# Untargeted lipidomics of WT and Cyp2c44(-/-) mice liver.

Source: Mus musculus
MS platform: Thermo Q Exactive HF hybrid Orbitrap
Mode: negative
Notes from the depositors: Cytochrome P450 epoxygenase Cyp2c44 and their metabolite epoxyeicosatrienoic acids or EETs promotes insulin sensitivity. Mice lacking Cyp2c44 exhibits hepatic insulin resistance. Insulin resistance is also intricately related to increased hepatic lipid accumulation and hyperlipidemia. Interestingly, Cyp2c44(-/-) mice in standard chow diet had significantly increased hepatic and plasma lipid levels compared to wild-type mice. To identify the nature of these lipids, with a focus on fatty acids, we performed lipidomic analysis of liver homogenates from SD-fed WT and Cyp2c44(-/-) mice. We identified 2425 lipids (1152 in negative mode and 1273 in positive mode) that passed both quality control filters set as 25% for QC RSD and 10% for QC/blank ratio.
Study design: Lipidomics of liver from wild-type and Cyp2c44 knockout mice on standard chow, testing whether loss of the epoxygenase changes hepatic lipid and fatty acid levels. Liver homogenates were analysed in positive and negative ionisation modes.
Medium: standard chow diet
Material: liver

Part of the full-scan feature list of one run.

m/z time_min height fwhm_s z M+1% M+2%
395.1482 1.54 2.9e5 16 - - -
337.1064 1.54 2.7e5 9 - - -
691.3552 1.54 2.5e5 23 - - -
351.1463 1.54 2.4e5 14 - - -
603.3023 1.56 1.0e6 8 - - -
559.2755 1.56 9.8e5 11 1 34 -
587.3070 1.56 8.7e5 9 1 36 -
543.2811 1.56 8.6e5 9 - - -
585.2909 1.56 8.2e5 8 - - -
557.2593 1.56 8.1e5 11 - - -
573.2911 1.56 8.1e5 10 - - -
377.2190 1.56 7.3e5 12 - - -
601.2860 1.56 7.2e5 11 - - -
575.3072 1.56 7.1e5 16 - - -
415.2346 1.56 7.0e5 23 - - -
499.2552 1.56 7.0e5 17 - - -
617.3180 1.56 6.2e5 14 - - -
577.2871 1.56 5.7e5 28 - - -
601.3229 1.56 5.6e5 8 - - -
503.2859 1.56 5.2e5 20 - - -
629.3178 1.56 5.2e5 8 - - -
599.3075 1.56 5.1e5 7 - - -
537.2558 1.56 5.0e5 23 - - -
643.3326 1.56 5.0e5 8 - - -
269.1397 1.56 4.9e5 20 - - -
619.2973 1.56 4.9e5 15 - - -
603.2657 1.56 4.8e5 18 - - -
289.1661 1.56 4.8e5 15 - - -
661.3445 1.56 4.5e5 10 - - -
659.3292 1.56 4.4e5 10 - - -
571.3119 1.56 4.1e5 6 - - -
577.3232 1.56 4.1e5 15 - - -
513.2696 1.56 4.1e5 19 - - -
593.2815 1.56 4.1e5 21 - - -
451.2561 1.56 4.0e5 13 - - -
629.2818 1.56 4.0e5 11 - - -
557.2958 1.56 3.9e5 9 - - -
393.1327 1.56 3.7e5 17 - - -
663.3236 1.56 3.7e5 13 - - -
649.3443 1.56 3.7e5 14 - - -
661.3084 1.56 3.7e5 18 - - -
577.2498 1.56 3.6e5 16 - - -
300.1178 1.56 3.3e5 11 - - -
591.3391 1.56 3.3e5 23 - - -
365.1373 1.56 3.2e5 23 - - -
561.2187 1.56 3.2e5 11 - - -
497.2390 1.56 2.9e5 26 - - -
627.3015 1.56 2.8e5 6 - - -
565.2488 1.56 2.6e5 19 - - -
615.3019 1.58 6.0e5 10 - - -
607.2980 1.58 5.1e5 20 - - -
635.3288 1.58 3.5e5 24 - - -
619.3337 1.58 3.5e5 27 - - -
605.3182 1.60 5.0e5 16 - - -
509.2227 1.60 3.5e5 13 - - -
532.2478 1.60 2.9e5 21 - - -
703.3560 1.60 2.9e5 15 - - -
590.2888 1.60 2.8e5 12 - - -
689.3400 1.60 2.8e5 14 - - -
393.2293 1.61 1.1e6 5 - - -
477.2712 1.61 7.3e5 29 - - -
409.1640 1.61 5.7e5 13 - - -
491.2866 1.61 5.3e5 19 - - -
345.1925 1.61 5.3e5 17 - - -
455.2293 1.61 5.1e5 22 - - -
509.2601 1.61 4.8e5 24 - - -
353.1616 1.61 4.7e5 17 - - -
225.1135 1.61 4.5e5 19 - - -
227.1293 1.61 4.3e5 23 - - -
229.1448 1.61 3.7e5 16 - - -
649.3087 1.61 3.2e5 21 - - -
420.2335 1.61 2.8e5 16 - - -
271.1554 1.61 2.7e5 22 - - -
520.2445 1.61 2.5e5 22 - - -
388.2071 1.61 2.3e5 5 - - -
576.2715 1.61 2.0e5 22 - - -
521.2612 1.63 1.1e6 24 1 25 -
435.2607 1.63 4.8e5 15 - - -
595.2972 1.63 3.9e5 17 - - -
367.1770 1.63 2.5e5 14 - - -
443.2294 1.65 8.5e5 23 1 24 -
359.2082 1.65 7.3e5 16 - - -
347.2082 1.65 4.5e5 16 - - -
551.3078 1.65 4.2e5 23 - - -
243.1603 1.65 3.8e5 6 - - -
361.2241 1.65 3.6e5 17 - - -
471.2604 1.65 3.4e5 32 - - -
423.1805 1.65 2.6e5 21 - - -
549.3283 1.65 2.5e5 16 - - -
609.3135 1.65 2.2e5 13 - - -
483.2017 1.65 2.1e5 5 - - -
561.3285 1.65 1.8e5 25 - - -
389.1982 1.67 9.9e5 5 - - -
399.2033 1.67 8.9e5 22 - - -
535.2768 1.67 7.9e5 18 1 29 -
579.3024 1.67 6.4e5 20 1 26 -
457.2450 1.67 4.9e5 30 - - -
549.2914 1.67 4.8e5 25 - - -
411.2034 1.67 4.8e5 29 - - -
467.2068 1.67 4.3e5 12 - - -
283.1555 1.67 3.8e5 17 - - -
427.2343 1.67 3.7e5 28 - - -
327.1823 1.67 3.5e5 18 - - -
369.1927 1.67 3.5e5 27 - - -
567.3018 1.67 3.5e5 22 - - -
461.2767 1.67 3.4e5 23 - - -
215.1291 1.67 3.1e5 9 - - -
437.1595 1.67 3.0e5 15 - - -
381.1931 1.67 3.0e5 28 - - -
494.2246 1.67 3.0e5 11 - - -
637.3451 1.67 2.9e5 17 - - -
493.3015 1.67 2.7e5 5 - - -
425.2190 1.67 2.4e5 19 - - -
609.3499 1.67 2.4e5 13 - - -
501.1607 1.67 2.3e5 5 - - -
446.2494 1.67 2.1e5 6 - - -
605.3548 1.67 2.0e5 17 - - -
514.2712 1.67 1.6e5 5 - - -
489.2709 1.69 1.0e6 20 1 26 -
211.0980 1.69 9.6e5 15 - - -
563.3077 1.69 6.7e5 21 1 28 -
543.2629 1.69 6.2e5 6 - - -
465.1967 1.69 5.1e5 6 - - -
515.2683 1.69 4.3e5 5 - - -
417.2501 1.69 4.3e5 23 - - -
285.1713 1.69 4.1e5 7 - - -
423.1441 1.69 3.5e5 12 - - -
421.1641 1.69 2.9e5 13 - - -
525.2509 1.69 2.8e5 9 - - -
287.1870 1.69 2.7e5 5 - - -
437.2180 1.69 2.7e5 17 - - -
469.2444 1.69 2.7e5 32 - - -
450.1623 1.69 2.5e5 5 - - -
297.1717 1.69 2.4e5 25 - - -
623.2919 1.69 2.2e5 8 - - -
651.3236 1.69 2.1e5 20 - - -
578.2865 1.69 2.0e5 25 - - -
363.1218 1.69 1.9e5 5 - - -
519.3167 1.69 1.9e5 15 - - -
411.1805 1.69 1.8e5 8 - - -
494.2699 1.69 1.8e5 13 - - -
239.1292 1.71 5.1e5 17 - - -
547.3129 1.71 4.5e5 24 - - -
453.1913 1.71 3.1e5 13 - - -
393.1689 1.71 2.9e5 9 - - -
231.9320 1.71 2.7e5 18 - - -
419.2658 1.71 2.5e5 20 - - -
552.2683 1.71 2.5e5 13 - - -
329.1981 1.71 2.3e5 14 - - -
517.3005 1.71 2.2e5 26 - - -
592.3028 1.71 2.1e5 25 - - -
495.2032 1.71 2.1e5 14 - - -
536.2365 1.71 1.9e5 14 - - -
623.3287 1.71 1.8e5 23 - - -
606.2808 1.71 1.6e5 16 - - -
449.1593 1.71 1.5e5 11 - - -
401.2189 1.73 7.7e5 22 - - -
241.1449 1.73 6.2e5 7 - - -
315.1819 1.73 5.1e5 22 - - -
403.2344 1.73 5.1e5 22 - - -
329.2343 1.73 5.0e5 5 - - -
459.2609 1.73 4.6e5 31 - - -
313.1205 1.73 3.1e5 6 - - -
475.2919 1.73 2.4e5 20 - - -
469.2231 1.73 2.0e5 6 - - -
464.1779 1.73 1.9e5 11 - - -
482.1901 1.73 1.7e5 6 - - -
463.1757 1.73 1.7e5 13 - - -
379.1538 1.73 1.6e5 13 - - -
381.1333 1.75 6.9e5 6 - - -
408.1521 1.75 6.1e5 6 - - -
399.2202 1.75 5.2e5 5 - - -
439.1753 1.75 4.8e5 9 - - -
407.1481 1.75 3.8e5 15 - - -
341.1978 1.75 3.7e5 29 - - -
527.2679 1.75 3.6e5 5 - - -
451.2119 1.75 3.3e5 7 - - -
492.2104 1.75 2.8e5 20 - - -
511.2339 1.75 2.3e5 18 - - -
480.2089 1.75 2.3e5 14 - - -
345.2291 1.75 2.2e5 8 - - -
434.1670 1.75 2.1e5 6 - - -
497.2174 1.75 2.1e5 7 - - -
479.1711 1.75 2.1e5 9 - - -
462.1991 1.75 2.1e5 7 - - -
522.2203 1.75 2.0e5 16 - - -
566.2458 1.75 2.0e5 7 - - -
435.1805 1.75 1.7e5 12 - - -
413.2191 1.77 1.1e6 16 1 25 -
343.2134 1.77 3.9e5 25 - - -
466.1930 1.77 3.8e5 9 - - -
465.1906 1.77 2.9e5 11 - - -
481.1865 1.77 2.6e5 11 - - -
508.2042 1.77 2.6e5 11 - - -
524.2364 1.77 2.3e5 11 - - -
360.1761 1.77 2.2e5 7 - - -
538.2528 1.77 2.1e5 21 - - -
523.2358 1.77 2.1e5 17 - - -
422.1680 1.77 1.9e5 6 - - -
221.1187 1.77 1.8e5 13 - - -
548.2364 1.77 1.6e5 12 - - -
518.2258 1.77 1.5e5 13 - - -
323.1511 1.79 6.3e5 7 - - -
253.1449 1.79 4.6e5 12 - - -
473.2759 1.79 4.2e5 26 - - -
226.9665 1.79 3.0e5 61 - - -
255.1606 1.79 2.9e5 13 - - -
506.2248 1.79 1.9e5 14 - - -
450.1994 1.79 1.8e5 15 - - -
340.9473 1.79 1.3e5 39 - - -
335.1275 1.81 4.9e5 6 - - -
383.2087 1.81 3.2e5 28 - - -
550.2543 1.81 2.5e5 21 - - -
498.2208 1.81 2.1e5 8 - - -
245.1397 1.81 1.8e5 6 - - -
375.2396 1.81 1.2e5 13 - - -
299.1873 1.83 1.1e6 6 - - -
337.1671 1.83 4.7e5 7 - - -
482.2249 1.83 2.5e5 10 - - -
499.3083 1.85 1.0e6 6 - - -
455.2072 1.85 3.0e5 13 - - -
446.2056 1.85 1.4e5 6 - - -
556.2631 1.85 1.3e5 5 - - -
580.2627 1.85 1.1e5 11 - - -
241.1450 1.87 7.0e5 6 - - -
415.2159 1.87 4.3e5 6 - - -
273.9603 1.87 4.0e5 29 - - -
493.1875 1.87 2.2e5 5 - - -
386.9405 1.87 2.0e5 27 - - -
596.2948 1.87 1.3e5 18 - - -
560.2775 1.87 1.1e5 10 - - -
389.2557 1.87 1.0e5 5 - - -
325.2030 1.89 5.1e5 13 - - -
311.1876 1.89 3.4e5 8 - - -
473.2576 1.89 3.3e5 6 - - -
267.1606 1.89 1.6e5 13 - - -
449.1958 1.89 1.3e5 14 - - -
439.2345 1.91 5.7e5 6 - - -
269.1763 1.91 4.7e5 14 - - -
497.2929 1.91 4.5e5 4 - - -
213.1501 1.91 3.6e5 7 - - -
533.2968 1.91 2.3e5 13 - - -
531.2985 1.91 2.2e5 11 - - -
513.2489 1.91 1.2e5 6 - - -
707.3494 1.91 9.2e4 8 - - -
271.1920 1.93 4.7e5 11 - - -
274.9568 1.93 4.0e5 26 - - -
313.2032 1.93 3.5e5 11 - - -
243.1605 1.93 2.7e5 10 - - -
275.1506 1.93 1.5e5 11 - - -
546.2993 1.93 1.5e5 14 - - -
652.3225 1.93 1.0e5 10 - - -
369.1565 1.95 1.2e6 6 - - -
501.3239 1.95 1.0e6 5 1 37 -
349.2031 1.95 3.2e5 11 - - -
209.1187 1.95 1.3e5 18 - - -
309.1356 1.95 1.1e5 7 - - -
373.2241 1.97 5.2e5 8 - - -
363.1945 1.97 2.3e5 5 - - -
447.1891 1.99 4.4e5 5 - - -
207.1031 1.99 2.3e5 6 - - -
351.1827 1.99 2.1e5 6 - - -
395.2083 1.99 1.9e5 25 - - -
476.2491 1.99 1.5e5 8 - - -
405.1693 1.99 1.4e5 7 - - -
636.3284 1.99 1.2e5 13 - - -
657.3502 1.99 1.1e5 10 - - -
353.2345 2.01 7.5e5 6 - - -
281.1765 2.01 7.0e5 5 - - -
285.2079 2.01 6.7e5 6 - - -
375.2187 2.01 6.1e5 6 - - -
540.2735 2.01 5.9e5 5 - - -
377.2343 2.01 5.5e5 6 - - -
391.2136 2.01 5.2e5 5 - - -
383.2451 2.01 5.0e5 7 - - -
367.2137 2.01 5.0e5 6 - - -
399.2398 2.01 4.9e5 23 - - -
351.2188 2.01 4.8e5 6 - - -
429.2496 2.01 4.5e5 35 - - -
537.2553 2.01 4.3e5 5 - - -
355.2137 2.01 3.8e5 8 - - -
369.2293 2.01 3.8e5 7 - - -
423.2033 2.01 3.6e5 5 - - -
455.2657 2.01 3.6e5 12 - - -
451.1753 2.01 3.5e5 11 - - -
487.2917 2.01 3.5e5 12 - - -
485.2757 2.01 3.3e5 26 - - -
381.2293 2.01 3.3e5 10 - - -
309.2082 2.01 3.2e5 6 - - -
469.2810 2.01 3.1e5 6 - - -
339.2186 2.01 3.0e5 11 - - -
441.2504 2.01 2.9e5 26 - - -
411.2399 2.01 2.9e5 7 - - -
401.2556 2.01 2.9e5 6 - - -
513.3066 2.01 2.9e5 6 - - -
431.2662 2.01 2.8e5 11 - - -
529.3013 2.01 2.8e5 21 - - -
527.2862 2.01 2.8e5 25 - - -
543.3185 2.01 2.8e5 6 - - -
571.3121 2.01 2.8e5 5 - - -
601.3234 2.01 2.6e5 19 - - -
395.2446 2.01 2.3e5 5 - - -
497.2762 2.01 2.3e5 5 - - -
425.2556 2.01 2.3e5 13 - - -
575.3446 2.01 2.3e5 6 - - -
301.2031 2.01 2.1e5 7 - - -
511.2903 2.01 2.1e5 6 - - -
483.2593 2.01 2.0e5 24 - - -
573.3283 2.01 1.9e5 19 - - -
557.3331 2.01 1.9e5 7 - - -
585.3281 2.01 1.9e5 11 - - -
541.3010 2.01 1.9e5 15 - - -
587.3442 2.01 1.9e5 17 - - -
353.1983 2.01 1.9e5 14 - - -
453.2497 2.01 1.8e5 17 - - -
675.3606 2.01 1.8e5 17 - - -
453.1738 2.01 1.8e5 14 - - -
569.2952 2.01 1.7e5 5 - - -
365.1981 2.01 1.7e5 21 - - -
558.3014 2.01 1.7e5 7 - - -
525.2706 2.01 1.6e5 10 - - -
647.3649 2.01 1.6e5 8 - - -
661.3817 2.01 1.6e5 6 - - -
589.3611 2.01 1.5e5 10 - - -
659.3659 2.01 1.5e5 8 - - -
576.3073 2.01 1.4e5 14 - - -
613.3216 2.01 1.4e5 13 - - -
645.3495 2.01 1.4e5 8 - - -
689.3760 2.01 1.3e5 13 - - -
287.1872 2.01 1.3e5 13 - - -
643.3360 2.01 1.3e5 11 - - -
560.3147 2.01 1.3e5 7 - - -
649.3807 2.01 1.3e5 7 - - -
247.1343 2.01 1.3e5 5 - - -
705.3707 2.01 1.3e5 8 - - -
502.2720 2.01 1.2e5 7 - - -
504.2839 2.01 1.2e5 7 - - -
618.3190 2.01 1.1e5 11 - - -
283.1922 2.03 1.2e6 6 1 17 -
327.2188 2.03 1.1e6 6 - - -
407.1698 2.03 1.0e6 5 - - -
341.1616 2.03 9.7e5 7 1 19 -
397.2241 2.03 7.6e5 6 1 22 -
341.2342 2.03 7.0e5 5 - - -
311.1513 2.03 6.5e5 6 - - -
385.2608 2.03 6.4e5 5 - - -
443.2661 2.03 6.3e5 6 - - -
357.2293 2.03 6.2e5 6 - - -
413.2555 2.03 5.8e5 6 - - -
295.1560 2.03 5.4e5 5 - - -
453.2868 2.03 5.0e5 5 - - -
325.1666 2.03 4.8e5 37 - - -
297.2081 2.03 4.8e5 6 - - -
397.2604 2.03 4.6e5 6 - - -
359.2240 2.03 4.6e5 5 - - -
339.1823 2.03 4.5e5 6 - - -
323.1874 2.03 4.0e5 6 - - -
441.2866 2.03 3.9e5 5 - - -
373.2031 2.03 3.8e5 6 - - -
399.2762 2.03 3.8e5 5 - - -
457.2819 2.03 3.8e5 6 - - -
295.1924 2.03 3.7e5 5 - - -
236.1059 2.03 3.6e5 4 - - -
427.2708 2.03 3.5e5 6 - - -
415.2714 2.03 3.4e5 6 - - -
385.2244 2.03 3.3e5 27 - - -
371.2449 2.03 3.1e5 6 - - -
471.2971 2.03 3.0e5 6 - - -
628.3250 2.03 3.0e5 6 - - -
439.2709 2.03 3.0e5 6 - - -
478.1941 2.03 2.8e5 7 - - -
355.2502 2.03 2.7e5 5 - - -
335.2240 2.03 2.7e5 5 - - -
291.1610 2.03 2.5e5 6 - - -
462.2062 2.03 2.4e5 5 - - -
459.2977 2.03 2.3e5 7 - - -
425.1442 2.03 2.3e5 4 - - -
409.1488 2.03 2.3e5 6 - - -
515.3233 2.03 2.3e5 6 - - -
221.1551 2.03 2.3e5 4 - - -
367.2499 2.03 2.3e5 5 - - -
455.1546 2.03 2.1e5 13 - - -
343.2500 2.03 2.1e5 6 - - -
615.3382 2.03 2.0e5 12 - - -
599.3444 2.03 2.0e5 6 - - -
377.1374 2.03 2.0e5 18 - - -
445.2818 2.03 1.9e5 7 - - -
545.3341 2.03 1.8e5 11 - - -
583.3121 2.03 1.8e5 6 - - -
489.3074 2.03 1.7e5 7 - - -
511.2541 2.03 1.7e5 20 - - -
299.2238 2.03 1.6e5 5 - - -
404.1569 2.03 1.6e5 8 - - -
369.2653 2.03 1.6e5 4 - - -
265.1475 2.03 1.6e5 18 - - -
423.1649 2.03 1.5e5 21 - - -
307.1563 2.03 1.3e5 10 - - -
460.2557 2.03 1.2e5 6 - - -
223.1345 2.07 5.3e5 18 - - -
206.9732 2.09 1.4e5 45 - - -
